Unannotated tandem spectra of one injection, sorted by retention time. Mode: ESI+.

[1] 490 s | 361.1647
strong (>30%): 226.2165 241.1223 283.1332 283.1698 301.1441 315.1594 343.1538 343.1911 361.1635
medium (5-30%): 107.0860 119.0858 133.1013 145.1013 157.1014 159.1168 169.1004 171.1171 255.1367 269.1537 297.1487 297.1855 325.1799

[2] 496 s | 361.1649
strong (>30%): 119.0860 157.1015 241.1216 255.1376 269.1166 283.1337 297.1487 301.1442 301.9003 315.1590 315.1956 343.1545 343.1913 361.1633
medium (5-30%): 105.0702 133.1013 145.1012 159.1168 161.0963 171.1171 269.1527 283.1698

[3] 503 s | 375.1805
strong (>30%): 297.1488 329.1747 357.1685 375.1788
medium (5-30%): 93.0702 105.0703 119.0859 143.0855 145.1011 157.1015 159.1168 171.1172 209.1329 241.1222 255.1379 269.1539 283.1692 311.1641 315.1590 339.1591 343.1558 357.2078

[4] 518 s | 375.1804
strong (>30%): 135.0805 357.1706 375.1790
medium (5-30%): 105.0703 107.0857 119.0859 157.1019 159.1168 187.1115 209.1328 213.1284 241.1219 255.1385 269.1540 283.1692 297.1490 311.1639 311.2014 315.1598 329.1750 343.1546 357.2048

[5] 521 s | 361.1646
strong (>30%): 121.1015 157.1014 171.1170 227.1068 241.1220 255.1380 269.1539 283.1383 283.1638 297.1848 301.1437 301.1801 315.1597 315.1958 343.1534 343.1904 361.1627
medium (5-30%): 105.0704 119.0857 133.1013 187.1123 213.1280

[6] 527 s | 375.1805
strong (>30%): 157.1010 255.1373 343.1543 357.1727 357.2056 375.1784
medium (5-30%): 81.0705 95.0859 133.1012 135.0808 145.1012 149.0963 171.1168 209.1332 227.1066 237.1280 269.1539 297.1491 311.2010 315.1591 315.1962 329.1745

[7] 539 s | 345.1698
strong (>30%): 225.1278 285.1489 327.1584 327.1955 345.1685
medium (5-30%): 105.0705 107.0857 119.0860 133.1012 145.1011 157.1013 159.1171 171.1167 183.1167 211.1126 239.1429 253.1238 267.1382 281.1531 299.1642 299.2002 313.1437

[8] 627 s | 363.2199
strong (>30%): 81.0707 93.0704 95.0860 105.0701 107.0859 109.1016 119.0857 123.0807 123.1172 131.0856 133.1015 135.0808 145.1013 149.0965 157.1011 159.1172 161.0965 171.1168 195.1172 225.1278 253.1593 331.1895

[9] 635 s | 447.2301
strong (>30%): 81.0704 93.0703 95.0860 107.0860 109.0652 109.1014 119.0858 121.1012 131.0855 133.1013 135.0810 145.1012 147.1174 157.1013 159.1172 171.1167 173.0966 187.1476 197.1329 319.2037 361.2173 411.2542

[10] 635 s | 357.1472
strong (>30%): 357.1492
medium (5-30%): 81.0706 93.0705 95.0860 105.0705 107.0856 109.1017 119.0860 121.1013 131.0859 133.1015 135.1173 145.1018 157.1015 169.1017 171.1171 183.1168 211.1484 240.2330 297.1846 325.1799 339.2326

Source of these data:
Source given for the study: environmental samples
Instrument: Q Exactive
Preparation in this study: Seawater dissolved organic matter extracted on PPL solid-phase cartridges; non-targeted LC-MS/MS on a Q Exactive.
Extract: PPL solid-phase extraction
Setting: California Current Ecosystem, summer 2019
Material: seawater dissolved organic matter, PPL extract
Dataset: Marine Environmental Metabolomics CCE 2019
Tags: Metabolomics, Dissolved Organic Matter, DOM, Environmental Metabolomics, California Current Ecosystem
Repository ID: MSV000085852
